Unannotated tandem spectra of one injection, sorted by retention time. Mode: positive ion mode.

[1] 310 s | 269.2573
mz  Rel. Int.
269.2587  999
259.1523  278
246.0650  288
228.9761  264
196.0776  269
185.1728  302
172.1019  320
158.0571  254
127.0671  245
125.0892  254

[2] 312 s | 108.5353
mz  Rel. Int.
106.0342  434
88.1046  294
88.0188  434
87.0025  999
78.0006  596

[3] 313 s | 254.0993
mz  Rel. Int.
254.1001  859
218.0120  414
186.1152  459
184.0892  400
172.0966  999
154.9752  392
127.1095  562
115.9647  407
87.0459  525
85.1017  488

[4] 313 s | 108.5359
mz  Rel. Int.
101.0357  387
98.0118  902
96.0067  790
92.9295  354
87.0014  999

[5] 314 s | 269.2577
mz  Rel. Int.
269.2568  999
255.1229  559
254.0697  471
251.1940  424
229.2201  471
198.1182  488
194.9908  431
186.1076  448
129.1059  543
87.0458  512

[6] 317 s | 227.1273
mz  Rel. Int.
212.1457  185
204.0950  155
191.1808  147
155.1115  282
143.9970  152
137.0938  195
133.0961  117
114.0875  182
84.0906  144
83.0855  999

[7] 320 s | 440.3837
mz  Rel. Int.
440.3792  999
438.1988  300
411.3808  549
410.4166  235
410.3767  402
377.3259  310
376.3123  307
356.8669  218
350.3346  262
348.3223  375

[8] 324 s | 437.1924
mz  Rel. Int.
437.1935  999
410.3824  55
383.0072  60
379.3584  54
376.3275  65
373.1418  55
357.2234  57
352.1947  57
282.1347  57
252.8732  53

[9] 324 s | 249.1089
mz  Rel. Int.
249.1116  790
238.0756  465
232.0783  527
209.0302  380
208.0253  356
207.9938  387
195.0686  426
191.0280  395
169.0528  472
136.0744  999

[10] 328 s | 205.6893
mz  Rel. Int.
184.1839  999
181.0170  517
166.1267  528
164.0779  620
122.0991  586
121.1125  539
107.0655  735
99.1188  586
97.1003  539
95.0851  528

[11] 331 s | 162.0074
mz  Rel. Int.
162.0060  871
140.0100  525
133.0665  461
132.0479  794
127.1098  551
121.9583  589
103.0402  628
98.9880  999
97.9935  602
84.9559  717

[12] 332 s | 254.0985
mz  Rel. Int.
254.1010  472
230.0003  202
217.0711  206
211.0152  164
172.0965  999
168.0795  170
160.9927  161
108.8681  157
95.0829  170
87.0460  215

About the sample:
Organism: Pan troglodytes
Mass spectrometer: maXis
Study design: Skin swabs from Hadza people and from chimpanzees, plus environmental items such as repellents, were profiled by untargeted LC-MS/MS. The design compares skin of different body sites and species against control blanks.
Preparation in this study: Skin swabs extracted; C18 reversed-phase LC-MS/MS, positive mode, maXis qTOF.
Sample: method: C18 reversed-phase, positive mode, maXis; material: skin swab
Dataset: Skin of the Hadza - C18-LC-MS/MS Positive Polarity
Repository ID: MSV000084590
